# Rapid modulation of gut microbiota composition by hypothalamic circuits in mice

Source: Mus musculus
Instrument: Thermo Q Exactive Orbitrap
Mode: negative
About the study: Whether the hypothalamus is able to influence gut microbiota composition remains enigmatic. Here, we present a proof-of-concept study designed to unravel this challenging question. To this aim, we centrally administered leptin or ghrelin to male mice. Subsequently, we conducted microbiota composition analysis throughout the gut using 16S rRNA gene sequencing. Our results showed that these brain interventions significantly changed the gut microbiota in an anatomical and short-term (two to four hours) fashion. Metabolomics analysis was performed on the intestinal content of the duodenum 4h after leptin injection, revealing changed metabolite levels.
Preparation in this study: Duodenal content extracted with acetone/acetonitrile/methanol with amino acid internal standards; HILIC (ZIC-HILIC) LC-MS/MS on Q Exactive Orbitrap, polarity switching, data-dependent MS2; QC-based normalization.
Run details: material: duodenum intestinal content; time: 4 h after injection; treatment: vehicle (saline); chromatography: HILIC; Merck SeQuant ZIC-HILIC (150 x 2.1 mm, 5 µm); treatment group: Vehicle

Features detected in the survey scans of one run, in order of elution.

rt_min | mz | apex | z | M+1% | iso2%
25.49 | 199.8875 | 6.1e4 | - | - | -
25.49 | 192.8563 | 4.9e4 | - | - | -
25.49 | 265.8506 | 4.7e4 | - | - | -
25.49 | 116.9084 | 4.5e4 | - | - | -
25.49 | 169.0630 | 3.4e4 | - | - | -
25.54 | 265.8771 | 4.9e4 | - | - | -
25.54 | 84.0097 | 4.4e4 | - | - | -
25.54 | 124.0416 | 4.0e4 | - | - | -
25.54 | 147.9714 | 2.9e4 | - | - | -
25.54 | 210.9505 | 2.7e4 | - | - | -
25.59 | 129.9770 | 8.2e5 | - | - | -
25.59 | 146.9840 | 1.3e5 | - | - | -
25.59 | 195.8559 | 9.6e4 | - | - | -
25.59 | 447.2754 | 5.1e4 | - | - | -
25.59 | 159.9873 | 4.2e4 | - | - | -
25.59 | 136.0527 | 3.9e4 | - | - | -
25.59 | 281.2483 | 3.6e4 | - | - | -
25.65 | 75.0090 | 4.2e5 | - | - | -
25.65 | 143.8662 | 3.3e5 | - | - | -
25.65 | 182.9983 | 1.5e5 | - | - | -
25.65 | 90.9940 | 1.1e5 | - | - | -
25.65 | 183.0553 | 2.7e4 | - | - | -
25.70 | 90.9983 | 2.1e5 | - | - | -
25.70 | 172.8688 | 1.1e5 | - | - | -
25.70 | 118.9321 | 4.8e4 | - | - | -
25.70 | 172.9866 | 4.3e4 | - | - | -
25.70 | 136.8958 | 4.3e4 | - | - | -
25.75 | 68.9958 | 5.2e5 | - | - | -
25.75 | 91.0277 | 3.4e5 | - | - | -
25.81 | 90.9816 | 3.2e5 | - | - | -
25.81 | 292.8960 | 2.8e4 | - | - | -
25.86 | 228.9822 | 7.8e4 | - | - | -
25.86 | 214.9541 | 4.1e4 | - | - | -
25.86 | 154.9986 | 3.9e4 | - | - | -
25.86 | 184.9029 | 3.6e4 | - | - | -
25.86 | 260.9157 | 3.3e4 | - | - | -
25.86 | 392.2806 | 3.2e4 | - | - | -
25.91 | 197.8529 | 7.5e4 | - | - | -
25.91 | 213.9172 | 6.2e4 | - | - | -
25.91 | 146.0834 | 4.4e4 | - | - | -
